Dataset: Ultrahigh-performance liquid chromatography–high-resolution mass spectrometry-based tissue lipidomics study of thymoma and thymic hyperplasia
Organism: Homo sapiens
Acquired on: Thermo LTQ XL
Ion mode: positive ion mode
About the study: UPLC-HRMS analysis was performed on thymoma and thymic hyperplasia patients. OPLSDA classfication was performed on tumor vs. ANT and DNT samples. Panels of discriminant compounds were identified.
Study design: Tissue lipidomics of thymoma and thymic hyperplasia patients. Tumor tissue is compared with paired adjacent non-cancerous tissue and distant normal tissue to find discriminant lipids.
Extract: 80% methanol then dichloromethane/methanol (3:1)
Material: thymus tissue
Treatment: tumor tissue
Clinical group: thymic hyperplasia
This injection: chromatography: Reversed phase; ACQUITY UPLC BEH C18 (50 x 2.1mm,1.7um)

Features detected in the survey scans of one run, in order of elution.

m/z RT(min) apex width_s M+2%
651.676 14.70 4.3e4 5 -
989.957 14.70 1.9e4 8 22
628.600 14.70 1.7e4 5 -
680.481 14.72 1.3e5 40 -
708.511 14.72 5.0e4 44 -
198.075 14.72 1.6e4 5 -
384.363 14.72 1.6e4 9 -
658.648 14.73 1.7e4 7 -
684.613 14.75 1.6e4 8 -
1053.950 14.78 3.6e4 15 37
920.710 14.78 3.4e4 9 26
663.453 14.78 1.7e4 33 -
1031.969 14.79 5.4e4 8 27
841.716 14.81 1.4e5 7 11
844.678 14.81 6.6e4 12 18
870.694 14.81 6.4e4 17 13
686.584 14.81 3.3e4 10 -
721.644 14.81 1.5e4 33 -
772.274 14.82 2.3e4 13 43
198.075 14.82 2.1e4 6 -
764.639 14.82 1.5e4 58 -
894.694 14.84 7.1e4 7 -
674.644 14.84 5.6e4 6 -
644.595 14.84 2.3e4 5 -
667.671 14.84 2.0e4 7 -
880.717 14.84 1.7e4 10 -
604.601 14.84 1.5e4 8 -
656.582 14.86 1.0e5 7 7
384.338 14.86 2.8e4 22 -
648.664 14.86 1.8e4 14 -
199.951 14.86 1.5e4 16 -
816.732 14.86 1.5e4 6 -
736.645 14.87 8.4e4 8 10
687.552 14.87 2.5e4 7 -
815.738 14.87 2.1e4 8 -
815.678 14.87 1.9e4 13 -
198.077 14.87 1.9e4 9 -
837.680 14.89 1.8e4 11 -
703.526 14.89 1.7e4 7 -
734.630 14.92 7.3e4 17 -
762.660 14.92 1.8e4 19 -
860.733 14.93 2.0e4 25 -
906.775 14.95 3.2e4 31 17
828.646 14.95 2.3e4 8 -
114.066 14.95 2.2e4 124 -
802.632 14.98 6.0e4 6 -
906.259 14.98 5.2e4 8 -
907.260 14.98 4.9e4 6 43
812.698 15.00 1.2e5 7 -
620.634 15.01 8.4e4 7 -
778.654 15.01 1.8e4 18 -
650.646 15.03 3.2e4 11 -
198.080 15.03 1.8e4 8 -
786.660 15.04 3.5e4 17 -
874.653 15.07 3.3e4 11 -
804.670 15.07 1.9e4 9 -
794.686 15.07 1.5e4 21 -
862.749 15.09 3.7e4 42 -
836.733 15.09 1.9e4 20 -
906.730 15.12 1.8e4 9 -
636.629 15.14 9.7e4 6 -
856.715 15.14 2.2e4 13 -
829.715 15.14 2.2e4 8 -
251.144 15.14 1.4e4 113 -
888.766 15.15 1.1e5 36 -
830.699 15.15 3.0e4 12 51
886.748 15.15 3.0e4 40 -
880.715 15.19 7.3e4 9 11
914.781 15.19 4.6e4 32 -
760.645 15.20 5.2e4 16 -
642.603 15.20 4.6e4 14 -
893.719 15.22 1.8e4 32 -
660.665 15.22 1.6e4 8 -
912.764 15.23 2.2e4 45 -
608.633 15.25 2.1e4 7 -
812.674 15.25 1.8e4 16 -
647.557 15.25 1.5e4 12 -
198.076 15.25 1.5e4 17 -
679.707 15.27 2.1e4 9 -
311.014 15.28 5.9e4 123 -
847.293 15.30 1.9e4 12 27
684.614 15.31 9.3e4 10 7
676.659 15.33 2.3e4 7 -
715.584 15.33 1.9e4 8 -
741.600 15.33 1.9e4 8 -
177.034 15.35 1.2e5 130 -
764.676 15.35 8.0e4 7 11
872.710 15.35 3.2e4 10 18
904.759 15.35 2.8e4 37 -
890.722 15.35 2.5e4 10 -
846.292 15.35 2.0e4 15 -
922.724 15.35 1.7e4 10 21
757.574 15.35 1.6e4 7 -
932.790 15.36 2.2e4 54 -
632.632 15.38 2.1e4 7 -
672.625 15.38 1.5e4 7 -
780.671 15.38 1.4e4 18 -
103.111 15.39 1.4e5 73 -
695.702 15.39 1.7e4 7 -
788.677 15.43 1.3e5 13 -
830.662 15.46 2.5e4 6 -
843.728 15.46 2.1e4 13 -
103.111 15.47 1.4e5 6 -
170.066 15.47 4.9e4 122 -
806.687 15.47 3.1e4 12 -
436.341 15.47 2.0e4 68 -
817.711 15.47 1.8e4 14 -
842.723 15.51 3.1e4 13 -
895.735 15.52 2.9e4 16 -
384.336 15.52 2.3e4 25 -
864.706 15.52 1.5e4 10 -
916.796 15.54 7.2e4 22 -
864.765 15.54 5.7e4 40 -
250.956 15.54 2.4e4 113 -
916.737 15.54 1.6e4 13 -
724.644 15.54 1.5e4 11 -
120.044 15.54 1.5e4 89 -
750.660 15.55 2.9e4 11 -
123.055 15.59 6.0e4 315 -
840.708 15.60 9.0e4 14 6
882.733 15.60 4.9e4 6 19
443.420 15.63 1.5e4 78 -
866.724 15.65 9.6e4 18 -
920.770 15.65 6.6e4 7 23
913.667 15.65 2.0e4 9 37
338.330 15.65 1.6e4 12 -
116.143 15.67 6.3e4 106 -
920.310 15.67 2.9e4 14 53
897.694 15.67 2.5e4 9 17
384.336 15.67 2.4e4 23 -
130.159 15.67 2.2e4 56 -
800.748 15.67 2.1e4 14 18
866.780 15.68 3.4e4 16 -
942.753 15.68 2.3e4 8 26
776.675 15.70 1.8e4 16 -
743.615 15.70 1.6e4 9 -
712.645 15.71 1.1e5 9 7
766.692 15.71 5.9e4 10 14
810.599 15.73 1.7e4 9 -
897.751 15.73 1.4e4 14 -
892.797 15.75 1.3e5 15 -
918.812 15.75 7.3e4 20 -
769.631 15.75 2.8e4 11 -
785.605 15.75 2.4e4 7 -
808.701 15.75 1.6e4 11 -
792.708 15.76 1.4e5 7 8
821.662 15.81 4.7e4 8 15
919.815 15.81 3.8e4 41 -
795.646 15.81 2.9e4 11 10
457.436 15.81 2.3e4 71 -
811.620 15.81 1.9e4 11 -
834.717 15.81 1.9e4 10 -
198.078 15.81 1.6e4 5 -
837.636 15.83 3.4e4 8 19
944.826 15.84 1.5e4 42 -
871.758 15.87 6.1e4 10 -
863.652 15.87 3.2e4 8 13
847.677 15.89 3.3e4 13 16
752.676 15.92 4.0e4 9 -
198.080 15.94 1.7e4 19 -
915.683 15.95 8.5e4 8 18
899.709 15.95 8.4e4 9 -
776.749 15.95 2.5e4 8 17
102.533 15.95 1.7e4 6 -
873.694 15.97 5.2e4 14 -
908.747 15.97 3.5e4 13 -
994.328 15.97 2.4e4 12 -
918.755 15.98 1.5e5 16 -
944.770 15.98 1.0e5 8 -
972.800 15.98 1.4e4 9 -
802.766 16.00 1.2e5 7 -
889.667 16.00 3.9e4 14 24
847.821 16.00 1.9e4 8 -
894.810 16.03 4.0e4 8 -
778.692 16.03 3.9e4 19 -
830.723 16.03 2.7e4 15 -
909.751 16.03 2.4e4 14 -
485.467 16.03 1.8e4 50 -
996.328 16.03 1.7e4 15 -
138.055 16.05 1.1e5 269 -
805.710 16.06 1.5e4 19 -
795.727 16.08 3.4e4 7 -
771.647 16.08 2.1e4 6 -
779.695 16.08 1.7e4 25 -
856.739 16.09 4.9e4 12 -
882.752 16.11 4.0e4 13 13
797.662 16.11 3.7e4 7 -
384.336 16.11 2.7e4 11 -
804.707 16.11 2.4e4 19 -
836.734 16.11 2.1e4 6 -
831.726 16.11 1.5e4 18 -
823.678 16.13 5.6e4 8 18
839.652 16.13 4.6e4 7 -
813.637 16.13 2.4e4 8 -
102.421 16.13 2.1e4 5 -
862.750 16.13 1.7e4 14 -
198.076 16.14 2.4e4 5 -
163.227 16.14 1.9e4 5 -
971.789 16.14 1.9e4 5 -
970.785 16.14 1.8e4 6 -
163.004 16.16 1.3e5 8 -
163.116 16.16 1.1e5 7 -
844.775 16.16 4.2e4 12 -
384.337 16.16 4.1e4 14 -
874.772 16.16 4.0e4 12 -
384.360 16.16 3.5e4 31 -
845.711 16.16 2.9e4 6 -
920.826 16.16 2.6e4 24 -
199.948 16.16 1.9e4 13 -
849.694 16.17 7.1e4 8 15
865.668 16.17 6.5e4 8 16
870.719 16.22 7.7e4 12 -
871.808 16.22 3.5e4 13 -
845.777 16.22 2.1e4 7 -
198.079 16.23 3.5e4 5 -
1069.347 16.23 2.1e4 9 68
217.692 16.23 2.1e4 11 -
917.698 16.25 1.0e5 14 20
102.310 16.25 6.6e4 7 -
914.780 16.25 2.0e4 9 -
224.196 16.25 1.9e4 11 -
1068.346 16.25 1.7e4 10 -
908.768 16.25 1.5e4 17 -
875.710 16.26 1.5e5 12 17
896.741 16.26 6.3e4 7 -
102.421 16.26 3.7e4 5 -
896.852 16.26 3.2e4 7 -
972.800 16.26 2.3e4 14 -
896.687 16.26 2.0e4 11 -
901.793 16.26 1.9e4 8 -
897.706 16.26 1.8e4 6 -
871.679 16.26 1.7e4 9 -
384.369 16.26 1.6e4 24 -
891.684 16.28 1.3e5 13 -
901.724 16.28 1.0e5 14 -
870.802 16.28 6.3e4 12 24
754.692 16.28 2.9e4 16 -
897.820 16.28 2.7e4 8 -
199.953 16.28 1.7e4 5 -
870.872 16.28 1.6e4 8 -
198.075 16.29 2.9e4 5 -
778.765 16.29 2.0e4 6 -
806.724 16.31 1.2e5 14 10
780.708 16.31 8.9e4 14 -
874.779 16.31 2.5e4 5 -
860.774 16.31 1.5e4 5 -
849.838 16.31 1.4e4 7 -
102.533 16.32 7.6e4 5 -
886.775 16.32 1.7e4 9 -
871.719 16.34 3.4e4 11 -
768.690 16.34 3.3e4 11 -
896.820 16.34 3.3e4 5 -
830.796 16.34 2.2e4 6 -
912.800 16.34 2.0e4 11 -
922.749 16.35 1.6e4 8 -
902.727 16.37 5.3e4 15 -
927.739 16.37 3.0e4 7 -
102.757 16.37 3.0e4 12 -
105.424 16.37 1.8e4 5 -
887.790 16.37 1.5e4 8 -
102.534 16.38 1.5e5 5 -
102.645 16.38 9.0e4 7 -
928.742 16.38 2.9e4 7 -
943.714 16.38 2.6e4 6 -
974.815 16.38 2.2e4 14 -
910.784 16.41 2.0e4 19 -
815.653 16.41 1.9e4 4 -
1187.050 16.41 1.9e4 10 -
825.694 16.43 5.7e4 8 19
841.670 16.43 3.4e4 14 -
799.677 16.43 2.0e4 7 -
427.389 16.43 1.5e4 5 -
846.709 16.44 2.4e4 5 -
847.835 16.44 1.8e4 6 -
846.869 16.44 1.5e4 5 -
851.710 16.46 9.4e4 12 -
867.684 16.46 7.4e4 6 17
876.793 16.46 5.3e4 4 -
950.805 16.47 3.3e4 4 -
850.765 16.47 2.4e4 7 -
211.692 16.47 2.0e4 9 -
873.701 16.49 6.1e4 6 -
873.892 16.49 2.4e4 9 -
873.052 16.49 2.0e4 4 -
873.649 16.49 1.6e4 10 -
820.804 16.49 1.6e4 6 -
872.469 16.49 1.4e4 7 -
198.077 16.50 5.5e4 7 -
873.862 16.50 5.3e4 8 -
199.949 16.50 3.9e4 8 -
224.700 16.50 3.1e4 11 -
873.881 16.50 2.4e4 10 -
846.671 16.50 2.4e4 10 -
873.012 16.50 2.3e4 6 -
899.859 16.50 2.3e4 12 -
873.609 16.50 2.2e4 6 -
872.514 16.50 2.1e4 5 -
338.333 16.50 1.7e4 15 -
882.766 16.50 1.6e4 5 -
929.824 16.50 1.6e4 12 -
224.950 16.50 1.6e4 12 -
218.196 16.52 4.8e4 12 -
903.810 16.52 3.6e4 11 -
384.336 16.52 2.9e4 21 -
218.446 16.52 2.6e4 11 -
873.072 16.52 2.0e4 9 -
872.481 16.52 1.7e4 7 -
199.943 16.52 1.6e4 5 -
821.710 16.52 1.5e4 10 -
919.714 16.53 9.5e4 15 24
904.742 16.53 7.1e4 15 -
898.866 16.53 4.1e4 11 -
898.729 16.53 3.7e4 10 -
338.329 16.53 3.4e4 8 -
914.789 16.53 2.0e4 13 108
942.811 16.53 1.7e4 14 -
855.740 16.53 1.5e4 10 -
856.750 16.53 1.5e4 8 -
315.562 16.53 1.4e4 4 -
872.718 16.54 6.3e4 12 18
898.851 16.54 3.5e4 12 -
899.704 16.54 2.6e4 9 -
872.967 16.54 2.3e4 12 -
872.587 16.54 2.2e4 11 -
872.555 16.54 2.1e4 4 -
881.758 16.54 2.0e4 11 -
898.653 16.56 1.5e4 8 -
903.739 16.57 1.1e5 16 -
899.722 16.57 1.6e4 6 -
782.724 16.60 6.9e4 12 -
863.791 16.60 1.7e4 9 -
914.816 16.63 3.2e4 12 -
873.838 16.63 2.2e4 7 -
945.728 16.63 1.6e4 8 -
809.743 16.65 9.6e4 12 -
102.981 16.65 2.0e4 9 -
132.102 16.66 1.5e5 68 -
102.757 16.66 1.4e5 8 -
102.869 16.66 8.4e4 6 -
912.800 16.66 4.3e4 8 -
929.754 16.66 2.4e4 7 -
946.734 16.66 1.6e4 6 -
872.821 16.68 4.6e4 3 -
898.748 16.68 3.7e4 4 -
976.832 16.68 2.1e4 14 -
384.337 16.69 2.7e4 4 -
978.847 16.71 1.5e4 10 -
827.710 16.72 2.6e4 15 -
850.756 16.74 2.9e4 5 -
870.703 16.74 2.4e4 17 -
853.726 16.75 7.8e4 18 -
198.078 16.75 6.9e4 19 -
212.196 16.75 2.3e4 11 -
923.736 16.75 2.1e4 16 -
875.079 16.75 1.6e4 7 -
931.837 16.75 1.4e4 4 -
849.804 16.77 5.7e4 8 -
199.946 16.77 5.2e4 4 -
875.630 16.77 3.3e4 5 -
874.540 16.77 3.0e4 3 -
429.513 16.77 2.9e4 12 -
875.031 16.77 2.7e4 8 -
875.896 16.77 2.6e4 14 -
799.776 16.77 2.6e4 4 -
966.398 16.77 2.4e4 13 -
958.879 16.77 2.2e4 6 -
225.454 16.77 2.1e4 10 -
916.806 16.77 2.1e4 11 -
875.093 16.77 1.8e4 6 -
218.825 16.77 1.6e4 10 -
315.561 16.77 1.4e4 11 -
901.776 16.78 7.6e4 13 -
218.700 16.78 6.7e4 11 -
875.877 16.78 5.9e4 9 -
903.840 16.78 5.2e4 15 -
875.905 16.78 4.4e4 4 -
874.992 16.78 3.8e4 6 -
218.950 16.78 3.8e4 9 -
874.579 16.78 3.8e4 4 -
225.203 16.78 3.3e4 10 -
874.559 16.78 3.2e4 11 -
618.496 16.78 2.1e4 13 -
241.602 16.78 1.8e4 11 -
577.484 16.78 1.7e4 7 -
198.162 16.78 1.6e4 10 -
828.714 16.78 1.4e4 16 -
874.847 16.80 1.2e5 7 -
848.815 16.80 9.4e4 7 -
283.742 16.80 8.9e4 10 -
848.746 16.80 8.2e4 13 -
901.847 16.80 8.1e4 11 -
848.733 16.80 7.6e4 8 -
874.723 16.80 5.9e4 9 -
901.757 16.80 5.2e4 7 -
854.730 16.80 4.9e4 17 -
874.658 16.80 3.8e4 11 -
874.591 16.80 3.7e4 5 -
900.695 16.80 3.1e4 7 -
900.922 16.80 2.6e4 7 -
848.712 16.80 2.6e4 9 -
